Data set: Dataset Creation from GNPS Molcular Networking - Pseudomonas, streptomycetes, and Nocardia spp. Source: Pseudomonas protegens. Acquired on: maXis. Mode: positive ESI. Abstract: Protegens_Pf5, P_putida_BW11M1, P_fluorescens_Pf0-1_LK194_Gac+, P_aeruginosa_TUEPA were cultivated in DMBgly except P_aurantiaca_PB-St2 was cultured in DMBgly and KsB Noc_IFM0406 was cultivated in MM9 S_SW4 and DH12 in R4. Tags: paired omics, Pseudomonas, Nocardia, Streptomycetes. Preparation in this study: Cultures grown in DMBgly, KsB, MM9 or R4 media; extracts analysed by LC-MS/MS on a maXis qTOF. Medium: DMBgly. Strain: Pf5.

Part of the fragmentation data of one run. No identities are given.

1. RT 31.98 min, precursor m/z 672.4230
(86.0966 68%)
(87.0998 6%)
(320.2956 6%)
(338.3059 100%)
(339.3091 23%)
(340.3179 3%)
(366.3007 27%)
(367.3031 6%)
(368.3134 2%)
(540.3011 4%)
(578.3779 2%)

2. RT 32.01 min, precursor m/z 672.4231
(86.0965 68%)
(87.0994 3%)
(320.2955 6%)
(338.3059 100%)
(339.3091 22%)
(340.3133 4%)
(366.3005 28%)
(367.3044 7%)
(540.3016 4%)
(653.3841 2%)

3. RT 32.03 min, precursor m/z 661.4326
(86.0965 100%)
(87.1001 6%)
(201.1237 4%)
(213.0882 4%)
(312.2903 20%)
(313.2940 5%)
(314.2079 5%)
(318.2028 5%)
(320.2957 3%)
(326.1719 8%)
(338.3060 72%)
(339.3094 18%)
(340.2860 6%)
(366.3008 30%)
(367.3045 7%)
(401.2397 3%)
(514.3229 3%)
(578.3816 7%)

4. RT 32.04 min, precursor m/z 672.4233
(86.0966 63%)
(87.0998 4%)
(320.2948 6%)
(338.3061 100%)
(339.3097 22%)
(340.3133 3%)
(366.3012 26%)
(367.3043 7%)
(540.3027 4%)
(653.3824 2%)

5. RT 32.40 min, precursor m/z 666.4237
(86.0966 50%)
(87.0996 2%)
(89.0598 3%)
(101.0707 3%)
(257.2493 4%)
(294.2798 7%)
(312.2904 100%)
(313.2936 22%)
(314.2973 3%)
(340.2855 28%)
(341.2886 6%)
(540.3031 4%)

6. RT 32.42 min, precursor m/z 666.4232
(86.0965 61%)
(87.0994 4%)
(89.0596 3%)
(257.2474 2%)
(294.2816 3%)
(312.2904 100%)
(313.2937 17%)
(326.3042 2%)
(340.2856 25%)
(341.2888 6%)
(540.3001 4%)
(653.3890 2%)

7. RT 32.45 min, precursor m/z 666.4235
(86.0964 52%)
(87.1001 3%)
(89.0602 3%)
(257.2493 2%)
(294.2795 6%)
(312.2908 100%)
(313.2942 22%)
(314.2974 3%)
(340.2859 29%)
(341.2890 6%)
(540.3027 4%)

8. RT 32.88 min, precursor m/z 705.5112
(85.1021 1%)
(86.0963 3%)
(89.0610 1%)
(177.1133 1%)
(201.1235 1%)
(219.1342 1%)
(312.2929 1%)
(325.0669 1%)
(396.3947 1%)
(564.5063 2%)
(565.5007 1%)
(587.4622 1%)
(702.4855 1%)
(705.5128 100%)

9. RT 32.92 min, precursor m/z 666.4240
(86.0965 73%)
(87.1002 3%)
(294.2794 5%)
(312.2902 100%)
(313.2939 21%)
(314.2957 3%)
(340.2853 30%)
(340.3219 19%)
(341.2877 4%)
(341.3245 6%)
(368.3185 6%)

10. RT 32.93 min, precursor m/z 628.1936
(73.0467 11%)
(223.0638 38%)
(224.0652 7%)
(225.0435 9%)
(266.9995 12%)
(281.0520 11%)
(285.0102 26%)
(286.0101 7%)
(299.0620 25%)
(300.0634 6%)
(341.0184 7%)
(355.0702 100%)
(356.0710 33%)
(357.0690 24%)
(358.0692 5%)
(359.0288 21%)
(360.0288 6%)
(371.1021 8%)

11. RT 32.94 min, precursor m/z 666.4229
(86.0964 74%)
(87.1001 4%)
(117.0906 2%)
(213.0872 2%)
(294.2794 6%)
(312.2903 100%)
(313.2936 25%)
(314.2947 3%)
(322.2733 2%)
(322.3111 2%)
(340.2855 25%)
(340.3216 25%)
(341.2879 7%)
(341.3266 7%)
(368.3186 3%)
(554.3135 2%)
(662.4886 4%)
(663.4970 2%)

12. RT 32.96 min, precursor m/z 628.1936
(73.0467 10%)
(223.0641 36%)
(224.0652 6%)
(225.0434 7%)
(266.9996 11%)
(281.0517 12%)
(285.0103 27%)
(286.0113 7%)
(299.0626 26%)
(300.0625 6%)
(341.0184 8%)
(355.0705 100%)
(356.0713 33%)
(357.0688 18%)
(359.0289 22%)
(360.0297 6%)
(371.1018 9%)
(429.0894 6%)

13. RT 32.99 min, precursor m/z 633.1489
(73.0465 8%)
(223.0635 15%)
(224.0653 7%)
(225.0620 11%)
(285.0107 7%)
(286.0096 7%)
(287.0070 9%)
(299.0611 8%)
(301.0606 8%)
(355.0703 20%)
(356.0720 17%)
(357.0685 33%)
(358.0698 15%)
(360.0301 6%)
(361.0270 7%)
(366.3750 6%)
(631.4772 9%)
(633.1508 100%)

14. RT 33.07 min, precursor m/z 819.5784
(89.0601 1%)
(133.0862 1%)
(338.2846 1%)
(354.2757 1%)
(819.5816 100%)

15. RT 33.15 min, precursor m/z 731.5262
(89.0602 1%)
(731.5288 100%)

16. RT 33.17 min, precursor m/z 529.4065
(101.0718 1%)
(192.9965 3%)
(360.1776 1%)
(361.1849 15%)
(362.1883 3%)
(363.1813 1%)
(529.4083 100%)

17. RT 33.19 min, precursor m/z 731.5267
(89.0598 1%)
(731.5291 100%)

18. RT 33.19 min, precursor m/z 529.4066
(101.0717 1%)
(192.9967 2%)
(360.1775 1%)
(361.1851 11%)
(362.1877 2%)
(363.1804 1%)
(529.4083 100%)

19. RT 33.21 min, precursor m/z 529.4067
(101.0714 1%)
(192.9964 3%)
(361.1852 11%)
(362.1884 2%)
(363.1805 1%)
(529.4084 100%)

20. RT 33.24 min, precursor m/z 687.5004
(89.0595 1%)
(687.5029 100%)

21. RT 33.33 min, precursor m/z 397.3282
(397.3296 100%)

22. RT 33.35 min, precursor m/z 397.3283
(397.3296 100%)

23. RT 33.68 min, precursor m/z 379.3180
(193.0836 1%)
(214.9084 1%)
(224.0387 1%)
(234.0052 2%)
(259.0099 1%)
(261.0074 1%)
(262.0006 1%)
(282.2768 1%)
(313.1997 2%)
(338.2821 1%)
(377.2191 1%)
(377.2899 1%)
(379.3193 100%)

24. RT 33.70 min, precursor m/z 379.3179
(214.9080 1%)
(234.0043 2%)
(235.0045 1%)
(259.0099 1%)
(262.0049 1%)
(313.1980 1%)
(377.2229 1%)
(377.2900 1%)
(379.3192 100%)

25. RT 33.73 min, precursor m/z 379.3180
(234.0043 2%)
(261.0074 1%)
(377.2896 1%)
(379.3189 100%)

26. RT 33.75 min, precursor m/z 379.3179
(133.0866 1%)
(205.1934 1%)
(224.0392 1%)
(234.0041 2%)
(259.0078 1%)
(261.0100 1%)
(339.1233 1%)
(377.2872 2%)
(379.3191 100%)

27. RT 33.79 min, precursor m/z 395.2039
(67.0540 2%)
(89.0592 2%)
(184.9693 45%)
(186.9671 10%)
(195.1242 2%)
(227.0168 100%)
(228.0197 9%)
(229.0144 34%)
(229.1992 7%)
(230.0198 5%)
(307.2311 3%)
(353.1579 2%)
(393.2984 6%)
(395.2057 17%)

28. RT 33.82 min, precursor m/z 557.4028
(388.2092 3%)
(389.2165 18%)
(390.2185 5%)
(391.2126 3%)
(555.4246 100%)
(557.4030 12%)

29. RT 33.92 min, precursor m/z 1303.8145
(97.0651 6%)
(101.0710 16%)
(314.2108 7%)
(340.2822 7%)
(371.1022 8%)
(469.3243 7%)
(549.0368 6%)
(556.3599 9%)
(631.4064 5%)
(632.4014 5%)
(651.4191 7%)
(943.5575 6%)
(1096.7261 6%)
(1151.7423 6%)
(1303.8145 100%)

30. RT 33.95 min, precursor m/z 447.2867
(74.0955 4%)
(95.0851 4%)
(97.1021 4%)
(98.1054 4%)
(101.0708 13%)
(102.1265 5%)
(187.0372 100%)
(188.0362 7%)
(198.2203 4%)
(272.9687 6%)
(280.1206 4%)
(307.2305 23%)
(308.2362 7%)
(309.2357 5%)
(379.3342 5%)
(444.3336 5%)
(445.2821 7%)
(447.2801 6%)

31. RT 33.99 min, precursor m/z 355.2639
(85.1000 2%)
(88.0203 2%)
(97.1009 1%)
(116.0528 8%)
(187.0369 9%)
(231.1902 2%)
(268.2992 4%)
(270.3108 2%)
(295.1940 2%)
(311.2305 1%)
(339.2253 1%)
(343.0266 2%)
(352.3000 5%)
(353.0402 2%)
(353.3052 5%)
(355.2652 100%)

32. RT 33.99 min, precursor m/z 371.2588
(202.0637 33%)
(203.0718 100%)
(204.0752 9%)
(205.0681 5%)
(371.2600 32%)

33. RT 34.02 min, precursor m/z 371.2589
(202.0639 26%)
(203.0715 100%)
(204.0611 2%)
(204.0749 11%)
(205.0676 4%)
(371.2602 30%)

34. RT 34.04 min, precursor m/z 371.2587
(202.0639 26%)
(203.0716 100%)
(204.0746 9%)
(205.0680 4%)
(371.2600 35%)

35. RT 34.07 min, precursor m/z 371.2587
(202.0638 26%)
(203.0717 100%)
(204.0750 7%)
(205.0681 4%)
(371.2602 31%)

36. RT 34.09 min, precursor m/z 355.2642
(88.0219 2%)
(88.0763 1%)
(98.1047 1%)
(107.0697 1%)
(116.0532 5%)
(123.1179 1%)
(153.0187 1%)
(187.0368 6%)
(197.0439 2%)
(231.1940 2%)
(247.2268 1%)
(271.1210 1%)
(281.2184 1%)
(322.2527 1%)
(352.3013 14%)
(353.3033 27%)
(353.3551 2%)
(355.2645 100%)

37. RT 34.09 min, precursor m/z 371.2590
(202.0639 23%)
(203.0716 100%)
(204.0743 7%)
(205.0687 3%)
(371.2600 27%)

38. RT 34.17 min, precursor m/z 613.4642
(81.0707 1%)
(89.0593 2%)
(93.0696 1%)
(177.0898 1%)
(229.2006 1%)
(236.0226 1%)
(251.1599 2%)
(259.1681 2%)
(308.2950 1%)
(321.2413 3%)
(323.2557 1%)
(325.0208 1%)
(333.2383 1%)
(337.2384 1%)
(408.4563 1%)
(449.2319 2%)
(523.2642 1%)
(613.4662 100%)

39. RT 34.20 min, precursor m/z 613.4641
(87.0433 1%)
(104.0808 2%)
(138.0556 2%)
(214.1660 2%)
(229.2049 2%)
(255.2138 2%)
(259.1717 2%)
(265.2008 2%)
(306.3136 2%)
(311.3026 2%)
(314.2554 2%)
(323.2256 2%)
(327.0340 2%)
(338.2379 2%)
(338.2877 2%)
(402.1333 2%)
(433.3480 2%)
(613.4666 100%)

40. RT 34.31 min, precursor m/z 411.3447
(109.0853 3%)
(148.0248 3%)
(188.1420 3%)
(201.1254 3%)
(212.0691 3%)
(226.1215 2%)
(228.2303 2%)
(247.0982 2%)
(274.0672 2%)
(326.2609 2%)
(355.2191 3%)
(356.0817 2%)
(364.3653 2%)
(374.2939 3%)
(375.1992 2%)
(375.3074 2%)
(409.3671 3%)
(411.3469 100%)

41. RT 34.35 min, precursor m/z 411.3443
(69.0699 2%)
(71.0841 3%)
(81.0677 2%)
(82.9888 2%)
(89.0593 2%)
(151.0957 3%)
(181.9291 2%)
(182.9346 3%)
(223.2025 2%)
(246.0908 2%)
(275.2549 2%)
(298.2148 2%)
(340.3604 2%)
(341.2377 2%)
(368.3051 2%)
(375.2694 2%)
(381.2986 2%)
(411.3449 100%)

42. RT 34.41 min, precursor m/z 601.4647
(131.0708 1%)
(171.1744 1%)
(199.1356 1%)
(221.1109 2%)
(255.2338 2%)
(257.2162 1%)
(277.2217 1%)
(359.1948 1%)
(368.1065 1%)
(384.2610 1%)
(432.2391 1%)
(433.2478 1%)
(434.2278 1%)
(599.4136 1%)
(599.4565 2%)
(599.4976 1%)
(599.5325 1%)
(601.4664 100%)

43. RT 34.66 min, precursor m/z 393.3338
(90.9770 2%)
(229.1994 10%)
(230.2005 3%)
(263.2042 4%)
(281.1014 3%)
(309.1308 19%)
(310.1334 4%)
(311.1298 14%)
(312.1310 2%)
(327.2325 10%)
(349.1638 9%)
(350.1651 2%)
(351.1782 100%)
(352.1819 19%)
(353.1762 54%)
(354.1800 10%)
(393.3345 27%)

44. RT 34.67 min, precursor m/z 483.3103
(159.0085 12%)
(240.1527 9%)
(241.1577 2%)
(267.1754 38%)
(268.1792 6%)
(315.1559 3%)
(317.1582 10%)
(318.1624 3%)
(371.2186 2%)
(397.2751 7%)
(398.2786 3%)
(441.2983 15%)
(442.3020 4%)
(480.4498 2%)
(481.3874 100%)
(483.3109 3%)

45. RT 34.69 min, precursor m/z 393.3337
(88.0757 3%)
(90.9768 7%)
(229.2003 17%)
(263.2048 6%)
(265.1039 3%)
(281.1017 3%)
(309.1321 17%)
(310.1323 4%)
(311.1285 11%)
(312.1335 3%)
(327.2331 13%)
(349.1615 8%)
(351.1786 100%)
(352.1811 26%)
(353.1772 51%)
(354.1793 9%)
(391.3014 3%)
(393.3352 69%)

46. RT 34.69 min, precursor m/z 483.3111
(90.9769 2%)
(159.0088 9%)
(240.1535 4%)
(267.1759 31%)
(268.1783 5%)
(317.1579 6%)
(318.1604 2%)
(397.2764 7%)
(441.2981 12%)
(442.3034 6%)
(480.4512 2%)
(481.3874 100%)
(483.3149 3%)

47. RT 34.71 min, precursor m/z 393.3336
(90.9763 5%)
(140.9431 4%)
(229.1984 9%)
(246.2213 4%)
(255.0605 3%)
(263.2047 6%)
(265.1998 3%)
(281.0969 5%)
(309.1302 27%)
(311.1295 7%)
(327.2334 13%)
(349.1620 9%)
(351.1780 78%)
(352.1818 15%)
(352.3015 3%)
(353.1765 58%)
(354.1802 14%)
(393.3352 100%)

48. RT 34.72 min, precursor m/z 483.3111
(101.0700 2%)
(159.0094 11%)
(240.1525 5%)
(267.1757 28%)
(268.1793 4%)
(317.1575 7%)
(397.2737 6%)
(398.2823 3%)
(441.2980 7%)
(442.3008 3%)
(481.3874 100%)
(483.3119 3%)

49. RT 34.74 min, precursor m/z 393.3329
(87.0448 3%)
(88.0763 4%)
(90.9765 10%)
(106.9705 3%)
(158.9646 5%)
(191.0298 4%)
(229.1967 8%)
(263.2034 6%)
(309.1305 12%)
(310.1335 3%)
(311.1262 5%)
(327.2346 11%)
(350.1646 3%)
(351.1785 57%)
(352.1822 11%)
(353.1764 32%)
(354.1820 6%)
(393.3349 100%)

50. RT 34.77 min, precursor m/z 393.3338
(89.0610 5%)
(90.9768 33%)
(181.1018 4%)
(229.1980 15%)
(246.2231 4%)
(263.2056 10%)
(309.1296 13%)
(322.2536 6%)
(327.2324 13%)
(329.2409 4%)
(351.1778 48%)
(351.2601 4%)
(352.1807 21%)
(352.3000 9%)
(353.1732 28%)
(354.1798 10%)
(391.3064 9%)
(393.3336 100%)

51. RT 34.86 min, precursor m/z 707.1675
(73.0466 2%)
(73.0648 12%)
(117.0908 10%)
(189.1489 26%)
(190.1529 3%)
(223.0635 4%)
(285.0100 3%)
(299.0623 4%)
(301.0598 3%)
(355.0699 8%)
(356.0705 10%)
(357.0691 10%)
(358.0693 5%)
(359.0301 3%)
(360.0302 4%)
(361.0257 5%)
(431.0891 3%)
(707.1700 100%)

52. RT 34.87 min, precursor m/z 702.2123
(73.0468 8%)
(223.0638 30%)
(225.0434 8%)
(266.9997 9%)
(281.0513 13%)
(285.0098 19%)
(297.0827 8%)
(299.0621 32%)
(341.0187 15%)
(355.0707 100%)
(356.0710 35%)
(357.0682 21%)
(359.0290 41%)
(360.0294 12%)
(361.0277 7%)
(371.1022 14%)
(429.0895 17%)
(430.0904 6%)

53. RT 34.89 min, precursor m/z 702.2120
(73.0467 8%)
(223.0639 28%)
(266.9996 11%)
(281.0518 14%)
(285.0102 17%)
(297.0833 7%)
(299.0623 27%)
(300.0625 6%)
(341.0184 19%)
(355.0705 100%)
(356.0711 34%)
(357.0684 21%)
(359.0291 38%)
(360.0297 13%)
(361.0263 7%)
(371.1017 14%)
(429.0892 18%)
(430.0902 7%)

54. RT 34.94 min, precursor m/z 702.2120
(73.0468 10%)
(223.0643 27%)
(266.9997 11%)
(281.0517 16%)
(285.0103 16%)
(297.0829 7%)
(299.0626 25%)
(300.0630 6%)
(341.0183 19%)
(355.0706 100%)
(356.0713 33%)
(357.0692 19%)
(359.0292 37%)
(360.0300 12%)
(361.0276 7%)
(371.1022 14%)
(429.0894 20%)
(430.0909 9%)

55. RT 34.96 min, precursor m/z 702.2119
(73.0469 11%)
(223.0639 29%)
(266.9994 9%)
(281.0516 14%)
(285.0100 17%)
(297.0835 7%)
(299.0622 27%)
(300.0633 7%)
(341.0186 18%)
(355.0703 100%)
(356.0710 34%)
(357.0686 22%)
(359.0292 40%)
(360.0302 12%)
(361.0280 9%)
(371.1017 15%)
(429.0891 21%)
(430.0901 8%)

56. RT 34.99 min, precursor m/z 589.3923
(88.0761 2%)
(101.0699 2%)
(371.2244 17%)
(372.2261 5%)
(420.1991 8%)
(421.2059 100%)
(422.2089 21%)
(423.2041 11%)
(514.5002 11%)
(515.5047 3%)
(589.3940 64%)

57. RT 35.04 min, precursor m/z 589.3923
(88.0761 4%)
(101.0706 3%)
(371.2233 21%)
(372.2273 3%)
(420.1978 13%)
(421.2060 100%)
(422.2092 19%)
(423.2035 11%)
(424.2062 2%)
(514.4979 7%)
(515.5037 3%)
(589.3936 66%)

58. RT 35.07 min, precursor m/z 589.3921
(88.0753 3%)
(101.0717 2%)
(256.1483 2%)
(302.9422 2%)
(371.2226 21%)
(372.2260 5%)
(420.1981 15%)
(421.2054 100%)
(422.2100 21%)
(423.2030 10%)
(453.3745 2%)
(514.4996 10%)
(515.5019 3%)
(589.3933 73%)

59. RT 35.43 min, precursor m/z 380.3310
(89.0600 1%)
(90.9768 3%)
(106.9505 3%)
(107.9665 1%)
(134.0974 3%)
(176.0664 1%)
(195.1244 1%)
(226.2524 1%)
(234.0039 2%)
(261.9978 1%)
(266.1896 2%)
(308.2361 3%)
(309.2448 4%)
(322.2565 1%)
(323.2622 2%)
(329.3182 1%)
(378.0474 21%)
(380.3315 100%)

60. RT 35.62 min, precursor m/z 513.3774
(90.9768 5%)
(101.0718 8%)
(106.9512 5%)
(158.9644 5%)
(226.9511 8%)
(344.1845 13%)
(345.1896 85%)
(346.1927 17%)
(347.1883 9%)
(392.3320 21%)
(393.3353 15%)
(420.3633 5%)
(434.3810 4%)
(443.3118 32%)
(444.3149 15%)
(471.3644 8%)
(511.3935 6%)
(513.3777 100%)
